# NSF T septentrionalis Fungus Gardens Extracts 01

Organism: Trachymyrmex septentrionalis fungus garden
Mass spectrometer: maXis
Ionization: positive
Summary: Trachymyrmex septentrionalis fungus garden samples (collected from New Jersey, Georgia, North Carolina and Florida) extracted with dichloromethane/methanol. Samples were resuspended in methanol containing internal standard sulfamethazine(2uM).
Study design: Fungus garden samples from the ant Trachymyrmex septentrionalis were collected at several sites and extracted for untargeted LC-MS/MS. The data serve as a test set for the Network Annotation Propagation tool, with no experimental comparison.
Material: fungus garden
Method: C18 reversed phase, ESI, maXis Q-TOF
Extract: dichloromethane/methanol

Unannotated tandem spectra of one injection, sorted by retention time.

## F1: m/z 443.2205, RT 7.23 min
- +++ [> 50 %]: 210.0589 228.0680 272.0584 382.2047
- ++ [10–50 %]: 184.0445 383.2075
- + [≤ 10 %]: 173.0251 186.0444 187.0992 198.0555 199.0585 200.1560 211.0630 225.0901 229.0715 233.0273 233.0963 239.1442 254.1741 255.1787 256.0592 270.0795 273.0634 274.0589 283.0932 296.0929 298.1124 318.2658 331.1657 358.1095 371.2284 380.2742 384.2014 388.3552 423.1700 441.2586

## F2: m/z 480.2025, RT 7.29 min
- +++ [> 50 %]: 173.1306 375.1881 404.1868
- ++ [10–50 %]: 187.0113 198.0895 210.0692 220.0446 229.0694 239.1397 251.0382 258.1520 275.2004 277.0610 284.9352 287.1546 290.2549 293.2421 298.1872 300.0684 316.1700 322.0797 332.1868 339.1601 340.1739 341.0214 343.1111 343.1810 357.1751 361.3060 367.0119 391.2270 405.1896 411.2170 451.2035 461.1267 463.3331

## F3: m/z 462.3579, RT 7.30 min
- +++ [> 50 %]: 347.2966 363.2691
- ++ [10–50 %]: 189.0903 198.1025 201.1227 223.0921 230.1592 235.1730 249.1174 266.1600 276.1269 292.1892 293.1908 296.3394 323.1339 333.2188 348.3021 349.2930 357.1677 359.2343 361.1633 363.2262 364.2739 377.1956 378.2756 380.2357 385.0766 402.2356 430.1152 435.2202 460.3824
- + [≤ 10 %]: 278.1540 344.1390 347.8421 387.1617 425.1698

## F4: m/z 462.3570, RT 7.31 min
- +++ [> 50 %]: 347.2975 348.2928 363.2700
- ++ [10–50 %]: 176.9656 201.1657 226.1325 229.1584 242.2482 255.1680 259.1858 265.1277 293.1935 299.0672 312.2916 315.2061 318.0915 320.2408 321.1326 325.2679 326.2802 332.0992 357.0840 372.0732 373.2494 384.1874 388.9239 393.1959 404.1844 409.2643 419.1644 429.0830 429.3066 439.2194 442.3045 447.2651
- + [≤ 10 %]: 442.1673

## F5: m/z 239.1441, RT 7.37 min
- +++ [> 50 %]: 197.1217 223.0939
- ++ [10–50 %]: 209.1223 210.1328 217.0848

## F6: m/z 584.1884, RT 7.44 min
- +++ [> 50 %]: 417.2022
- ++ [10–50 %]: 335.1249 418.2041 419.2029
- + [≤ 10 %]: 245.1094 283.2605 417.2578 420.2012

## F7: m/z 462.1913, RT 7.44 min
- +++ [> 50 %]: 418.1979 462.1890
- ++ [10–50 %]: 167.9885 188.1033 208.0813 212.0506 216.9218 227.0906 233.1024 245.0383 245.9979 252.1713 255.0720 267.0587 277.2379 291.0785 295.1168 302.2264 329.2246 349.2230 355.1217 362.0620 363.2791 365.2413 383.3033 419.2064 420.2047 427.1934 460.2419
- + [≤ 10 %]: 190.1599 209.1211 279.1314 299.0947 345.3096 404.1006 445.2047

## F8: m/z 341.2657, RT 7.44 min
- +++ [> 50 %]: 325.2142
- ++ [10–50 %]: 171.0676 191.1427 192.1443 199.0387 208.1127 233.1673 243.1753 280.1143 339.2247 341.2657
- + [≤ 10 %]: 187.1273 237.1561 255.2035 291.2022 296.2921 309.1721 326.2198

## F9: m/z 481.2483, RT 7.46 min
- +++ [> 50 %]: 277.0632
- ++ [10–50 %]: 251.0445 403.2020 479.2635
- + [≤ 10 %]: 179.0754 180.0875 199.1145 210.1131 218.0948 228.9959 243.1223 247.2002 250.0954 251.0765 263.1286 276.1790 278.0634 284.1904 307.1996 315.2438 322.1122 325.2015 330.8407 342.1769 347.2939 351.2663 362.3150 374.1901 375.2134 393.1958 399.0462 411.1388 432.1796 460.2812 474.0740 478.3235

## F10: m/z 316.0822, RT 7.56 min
- +++ [> 50 %]: 260.0194
- ++ [10–50 %]: 166.9864 261.0197 316.0786
- + [≤ 10 %]: 167.9939 199.0305 223.1079 228.0804 233.0247 257.2296 260.7925 262.0269 267.1832 283.2404 290.1746

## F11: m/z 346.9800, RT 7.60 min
- +++ [> 50 %]: 179.9958
- ++ [10–50 %]: 180.9945 202.1114 213.9618 216.1893 226.0668 237.1917 248.1370 261.1527 344.3265

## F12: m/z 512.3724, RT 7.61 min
- +++ [> 50 %]: 347.2937
- ++ [10–50 %]: 202.1288 233.0711 240.1453 242.9439 251.0559 283.2599 343.1792
- + [≤ 10 %]: 200.0281 256.9746 259.2105 260.2090 265.1555 271.1268 275.1120 277.1773 283.1639 285.1666 307.0990 319.2296 338.2336 342.1050 348.3016 352.0856 368.0882 392.2102 395.2798 405.1859 405.2294 432.3597 452.1945 477.2942 482.2903 485.0643 495.1752 509.3807

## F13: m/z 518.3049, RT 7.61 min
- +++ [> 50 %]: 188.1458 414.2408
- ++ [10–50 %]: 228.0997 310.1800 336.1926 415.2423
- + [≤ 10 %]: 180.0920 182.9234 183.0807 188.1918 189.1452 190.1494 204.1373 209.9745 217.1105 226.1233 235.1128 247.0327 272.1691 287.1479 295.1021 308.1052 308.2024 310.2913 311.1841 315.1802 316.1672 323.1654 391.2045 414.4073 416.2488 433.4742 458.2470 471.2747 484.2354 515.4238

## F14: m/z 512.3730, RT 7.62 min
- +++ [> 50 %]: 347.2952 348.2993
- ++ [10–50 %]: 180.1398 193.0947 198.0927 233.1862 246.0285 247.0393 256.1266 261.0623 281.1273 283.0757 284.2698 291.2254 294.1650 325.1631 338.1904 349.3126 377.2103 410.1862 440.2137 457.2157 474.1286
- + [≤ 10 %]: 235.1669 237.1617 243.0080 277.0589 277.2115 278.0651 322.1302 329.1121 397.1968 399.1372 412.1122 413.1590 495.1917

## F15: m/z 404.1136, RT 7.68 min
- +++ [> 50 %]: 223.1087 370.1245 404.1116
- ++ [10–50 %]: 179.9912 186.0467 191.1367 192.0982 195.0840 208.0061 210.0242 222.0988 237.1217 238.1354 239.1064 239.1380 241.0757 264.0226 266.0645 275.2382 284.0535 312.1384 324.2678 327.0618 327.1182 328.0619 340.7189 340.9655 347.1901 356.1232 358.1260 360.3245 361.3324 371.1264 385.1863 385.2218 388.3256

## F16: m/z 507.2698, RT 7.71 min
- +++ [> 50 %]: 507.2702
- ++ [10–50 %]: 249.1126 425.9822
- + [≤ 10 %]: 187.1108 191.0897 195.1235 198.1278 210.0382 217.0166 218.1654 232.0076 247.1759 258.9963 261.0271 263.0488 271.0995 274.9875 276.1557 292.2389 306.2481 308.1589 326.1276 338.0670 339.0975 349.1348 358.0959 372.2400 378.2107 381.2518 391.1575 426.9883 462.3374 466.3410 467.3242 488.3220 505.3399

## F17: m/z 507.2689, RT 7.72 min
- +++ [> 50 %]: 507.2750
- ++ [10–50 %]: 425.9908
- + [≤ 10 %]: 172.0276 204.1811 209.1190 215.0463 246.1132 249.1114 250.1192 257.0529 258.9977 276.1634 283.2723 290.1630 301.1382 309.1175 334.1460 336.1901 359.2927 371.1685 372.2662 375.1554 380.1590 388.2571 394.9852 406.2594 426.9903 427.9852 428.9871 429.2164 443.3008 447.1672 464.3650 466.3494 496.2002 505.3280

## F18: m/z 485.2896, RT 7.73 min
- +++ [> 50 %]: 168.0185 191.1099 196.1137 199.0815 213.1407 215.1470 220.0436 221.0737 237.1255 238.1507 239.1121 259.1474 279.0928 279.1256 283.2218 285.1598 303.0305 318.1638 319.7957 321.2253 345.2441 355.2356 364.0974 369.2832 398.3278 426.2429 428.1110 435.2104 438.3284 464.2314 467.2628 472.1414 482.2467
- ++ [10–50 %]: 184.0481 262.1062 440.2023

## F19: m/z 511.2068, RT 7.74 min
- +++ [> 50 %]: 511.2060
- ++ [10–50 %]: 177.9869 193.1010 234.0077 239.1398 251.0426 270.2231 277.0638 277.2220 302.0982 328.1605 347.2921 355.1159 425.9874 508.2821
- + [≤ 10 %]: 191.1405 221.1352 245.0923 255.1587 259.9996 262.1156 272.2874 371.2650 374.1351 426.9830 427.2942 427.9743 433.2271 438.2187 439.3063 440.2688 445.2656 447.2865 461.2960 469.0827 507.2792

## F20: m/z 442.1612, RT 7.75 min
- +++ [> 50 %]: 278.0046 360.0809
- ++ [10–50 %]: 207.9972 209.0961 232.9815 235.0054 279.0096 280.0054 287.1428 327.1044 361.0873 442.1590
- + [≤ 10 %]: 177.0867 198.1391 207.0000 208.9856 232.1285 245.0434 256.2617 271.0915 288.1490 290.1446 292.2258 307.1555 308.1398 313.1042 326.2264 353.2143 356.1367 360.1918 360.3006 362.0970 385.2459 395.2099 416.1882 440.3561

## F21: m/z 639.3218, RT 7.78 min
- +++ [> 50 %]: 369.1810 611.3217
- ++ [10–50 %]: 181.0281 311.2964 312.2936 313.1275 331.1311 335.1610 370.1840 377.0957 433.1532 434.1568 555.2632 583.2542 613.3458 621.3080 637.3782 639.3188
- + [≤ 10 %]: 175.0840 197.0752 225.1641 231.0811 243.1476 254.9922 283.2707 309.2787 321.0225 338.0993 387.1864 388.2196 413.1349 458.3255 527.1954 579.3101 584.2719 612.3383

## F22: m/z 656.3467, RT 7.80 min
- +++ [> 50 %]: 369.1843 611.3184 639.3156
- ++ [10–50 %]: 179.0586 190.1251 197.0688 215.0766 219.0381 235.1256 236.1303 243.1485 271.1565 311.2952 312.2969 319.8109 356.2845 370.1968 377.0876 378.2178 433.1512 437.2468 485.2389 527.1893 529.2597 569.3170 583.2606 612.3284 612.3668 613.3319 620.3638 621.2981 640.3256 648.3543 652.8671 653.4191 654.4325

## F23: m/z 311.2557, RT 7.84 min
- +++ [> 50 %]: 268.2632
- ++ [10–50 %]: 176.0784 195.1209 228.2359 269.1132 269.2641 270.2581 294.2109 309.1839
- + [≤ 10 %]: 177.0980

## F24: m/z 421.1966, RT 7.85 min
- +++ [> 50 %]: 254.2124
- ++ [10–50 %]: 222.0051 255.2148
- + [≤ 10 %]: 191.1088 194.0098 210.0020 223.9975 255.2538 256.2201 257.2214 266.1986 283.0479 291.0096 301.1259 303.1513 306.2106 309.0993 319.2227 333.1365 338.2886 339.4114 341.1815 346.0951 361.3067 362.1239 363.1252 366.2495 377.1549 386.1729 387.2048 401.2185 403.0891 405.2707 407.2607 419.4021

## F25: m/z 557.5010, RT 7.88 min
- +++ [> 50 %]: 290.2458
- ++ [10–50 %]: 191.1422 229.1210 268.2626 291.2489 307.0523 311.2880 312.2953 356.1093 359.3003 360.2934 535.8007 554.4001 555.9951
- + [≤ 10 %]: 177.0932 178.1010 186.1363 191.1038 196.1734 224.0710 232.0960 235.1357 257.2414 271.2117 281.1407 306.1768 307.2004 342.1137 350.0818 391.2710 406.2414 426.2140 437.2322 438.0867 497.3735 554.8513

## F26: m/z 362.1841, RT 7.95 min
- +++ [> 50 %]: 362.1852
- ++ [10–50 %]: 248.1172 257.1200 268.2942 285.0999 298.1646 303.1125 304.1154 312.1351 360.3631
- + [≤ 10 %]: 186.0140 193.1035 194.0989 201.1571 207.0753 211.1361 216.0845 260.0229 266.0434 267.0851 269.3026 288.0317 302.1954

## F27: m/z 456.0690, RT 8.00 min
- +++ [> 50 %]: 207.0045 289.0826
- ++ [10–50 %]: 179.9948 191.9943 208.0075 255.0952 256.0994 272.0563 290.0875
- + [≤ 10 %]: 181.0000 182.0094 192.9985 209.0009 227.0666 228.0834 257.1133 273.0609 274.0536 291.0796 312.9925

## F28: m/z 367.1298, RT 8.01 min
- +++ [> 50 %]: 224.0532
- ++ [10–50 %]: 223.0484 225.0605 226.0470
- + [≤ 10 %]: 202.1093 205.0358 215.0059 222.0420 232.1188 238.2003 244.1059 256.3055 257.0289 281.1250 334.9986 349.1827 350.3396

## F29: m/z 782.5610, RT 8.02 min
- +++ [> 50 %]: 307.2618
- ++ [10–50 %]: 308.2661
- + [≤ 10 %]: 175.1495 177.1125 222.1870 233.1770 238.2008 248.8080 256.9872 262.0774 273.2275 283.2588 287.1855 289.2427 309.1890 309.2692 327.0944 351.2845 352.2974 412.2296 451.3054 453.1823 470.9828 471.2795 478.2661 504.1388 551.4981 554.0105 627.2698 636.4171 679.2012 704.7628 724.4725 739.0406 779.3376 780.5188

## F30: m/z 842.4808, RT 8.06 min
- +++ [> 50 %]: 211.1327 229.1458 479.2202
- ++ [10–50 %]: 212.1345 230.1493 247.1574 269.0919 309.2757 311.2940 312.2978 329.2298 330.2368 335.1354 339.1804 347.2412 351.1691 353.1464 361.1174 369.1862 370.1827 439.2672 454.2437 457.2761 480.2211 499.2579 509.9817 597.3051 707.3533 781.4518
- + [≤ 10 %]: 250.1444 453.2510 458.2816 665.3912 681.3637 708.3638 839.4581

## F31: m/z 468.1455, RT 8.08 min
- +++ [> 50 %]: 364.0826 468.1450
- ++ [10–50 %]: 287.1407 365.0850 390.0957
- + [≤ 10 %]: 223.1154 224.1178 253.1969 260.0211 286.0382 288.1480 312.0505 366.0773

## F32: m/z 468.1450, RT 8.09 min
- +++ [> 50 %]: 364.0827 468.1445
- ++ [10–50 %]: 287.1444 365.0867
- + [≤ 10 %]: 209.0976 223.1131 224.1163 253.1951 260.0206 286.0341 288.1456 312.0520 366.0814 368.3499 390.0984 391.1004

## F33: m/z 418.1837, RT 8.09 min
- +++ [> 50 %]: 191.1435 418.1833
- ++ [10–50 %]: 192.1452 268.0831
- + [≤ 10 %]: 175.1105 191.1963 196.0458 228.0472 232.1002 233.1528 237.1057 239.0709 239.1905 240.0860 252.1484 259.2030 268.1415 271.0957 282.1121 284.1359 295.1891 301.1766 310.3082 311.1275 415.3201 416.2894

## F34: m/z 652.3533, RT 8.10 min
- +++ [> 50 %]: 307.2622
- ++ [10–50 %]: 225.1015 268.1086 283.2624 308.2683 350.1904 434.2080 449.1869 548.2856 549.2943 652.3515
- + [≤ 10 %]: 181.0903 205.0961 207.1141 223.1040 225.1303 226.1338 269.1088 284.2670 289.2538 290.1341 307.3719 309.2668 319.1392 330.1545 331.1513 345.1158 351.1844 362.1459 423.2008 424.2093 466.2229 467.2324 550.2969 550.3195 564.3254

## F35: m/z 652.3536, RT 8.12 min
- +++ [> 50 %]: 307.2642 548.2924
- ++ [10–50 %]: 225.1274 268.1092 269.1132 283.2599 308.2652 309.2681 319.1414 330.1509 349.2152 350.1889 351.1901 434.2151 444.2379 449.1796 466.2124 549.2933
- + [≤ 10 %]: 215.0837 226.0946 284.2632 346.1837 362.1543 380.1618 384.3206 398.2178 421.2448 435.2299 493.3477 527.2680 548.1368 566.2929 583.2499 627.3748 645.3956 649.3834

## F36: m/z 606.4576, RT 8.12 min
- +++ [> 50 %]: 307.2631
- ++ [10–50 %]: 283.2605 308.2661
- + [≤ 10 %]: 173.1396 177.1651 203.1788 243.0759 259.2397 260.2471 268.1072 276.1575 277.0937 277.1206 282.1931 284.2635 289.1660 302.1312 305.2440 306.1820 307.3455 309.2728 311.2964 332.2953 343.1392 377.2163 401.2296 410.2802 479.2896 484.2988 490.1165 494.2445 536.2430 578.7847 580.3380 603.3987 604.3173

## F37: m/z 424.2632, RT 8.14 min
- +++ [> 50 %]: 251.1426
- ++ [10–50 %]: 223.1117 225.1286 252.1451 301.1598 329.1935
- + [≤ 10 %]: 195.0819 195.1111 224.1174 226.1287 246.9972 302.1596 330.2003 422.3798

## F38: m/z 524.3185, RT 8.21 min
- +++ [> 50 %]: 184.0789
- ++ [10–50 %]: 191.1426 283.2636 346.2196
- + [≤ 10 %]: 184.1223 185.0813 186.0759 192.1480 211.0865 222.2290 223.0938 245.0930 249.0590 270.2742 284.2691 300.2368 334.1788 335.1822 347.2254 361.3129 374.2146 384.3162 416.2019 423.2913 424.2195 441.2012 442.1788 463.1987 468.2514 469.2605 524.3260

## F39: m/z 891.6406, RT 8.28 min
- +++ [> 50 %]: 382.3105
- ++ [10–50 %]: 283.2618 383.3145
- + [≤ 10 %]: 191.1421 192.1451 239.1427 284.2706 343.2048 344.2091 384.3233 510.3419 515.2977

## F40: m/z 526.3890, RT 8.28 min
- +++ [> 50 %]: 361.3089
- ++ [10–50 %]: 362.3167 523.3600
- + [≤ 10 %]: 167.9973 184.0452 184.0815 212.0772 235.1134 242.1603 259.2495 262.1459 281.0840 299.1680 301.0520 304.0478 305.2062 306.1047 307.1642 326.1497 355.2481 356.2537 357.1174 360.2794 376.1104 382.3120 399.2817 406.1479 425.2589 467.2772 471.3124 501.2820 511.2276 524.1060 524.2477 524.3184 524.3643
